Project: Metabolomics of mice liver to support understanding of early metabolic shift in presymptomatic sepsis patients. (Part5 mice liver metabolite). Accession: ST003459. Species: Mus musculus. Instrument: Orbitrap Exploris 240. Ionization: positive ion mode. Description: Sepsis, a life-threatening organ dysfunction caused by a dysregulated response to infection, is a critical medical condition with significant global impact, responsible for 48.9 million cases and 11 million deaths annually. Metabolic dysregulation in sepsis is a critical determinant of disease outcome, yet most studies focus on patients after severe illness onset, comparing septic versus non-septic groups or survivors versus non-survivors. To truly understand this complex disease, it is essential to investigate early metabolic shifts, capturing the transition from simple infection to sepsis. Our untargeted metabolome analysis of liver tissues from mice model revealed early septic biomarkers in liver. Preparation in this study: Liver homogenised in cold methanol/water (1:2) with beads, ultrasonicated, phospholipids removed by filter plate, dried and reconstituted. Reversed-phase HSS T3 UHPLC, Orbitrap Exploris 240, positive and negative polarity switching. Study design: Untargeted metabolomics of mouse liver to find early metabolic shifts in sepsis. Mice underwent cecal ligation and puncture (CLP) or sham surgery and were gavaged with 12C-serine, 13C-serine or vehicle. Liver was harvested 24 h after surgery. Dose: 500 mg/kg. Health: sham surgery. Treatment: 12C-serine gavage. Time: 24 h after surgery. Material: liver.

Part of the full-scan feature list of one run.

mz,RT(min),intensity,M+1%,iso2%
936.461,6.96,1.9e5,-,-
933.406,6.97,6.3e5,-,-
933.467,6.97,5.1e5,-,-
933.523,6.97,5.0e5,-,-
933.289,6.97,3.9e5,-,-
933.347,6.97,3.6e5,-,-
933.230,6.97,3.5e5,-,-
933.643,6.97,2.9e5,43,-
933.171,6.97,2.7e5,-,-
180.102,6.97,1.7e5,-,-
934.699,6.97,1.3e5,-,-
151.075,6.97,7.7e4,-,-
401.262,6.98,6.9e5,-,-
537.293,6.98,3.0e5,59,-
392.749,6.98,2.3e5,-,-
933.584,6.98,2.3e5,-,-
764.938,6.98,2.0e5,-,-
632.334,6.98,1.8e5,-,-
842.776,6.98,1.6e5,-,-
281.196,6.98,1.5e5,-,-
237.110,6.98,1.2e5,-,-
666.376,6.98,1.1e5,-,-
881.609,6.98,9.7e4,-,-
127.112,6.98,8.8e4,-,-
248.900,6.98,7.6e4,-,-
902.110,7.00,6.8e5,-,-
901.837,7.00,6.7e5,-,-
902.201,7.00,6.5e5,-,-
826.603,7.00,6.5e5,235,-
827.185,7.00,6.1e5,-,-
708.946,7.00,5.9e5,-,-
708.732,7.00,5.5e5,-,-
708.874,7.00,5.4e5,-,-
709.016,7.00,5.1e5,-,-
708.803,7.00,5.0e5,-,-
901.746,7.00,4.9e5,-,-
763.710,7.00,4.5e5,-,-
902.292,7.00,3.9e5,-,-
831.424,7.00,3.8e5,-,-
901.656,7.00,3.3e5,-,-
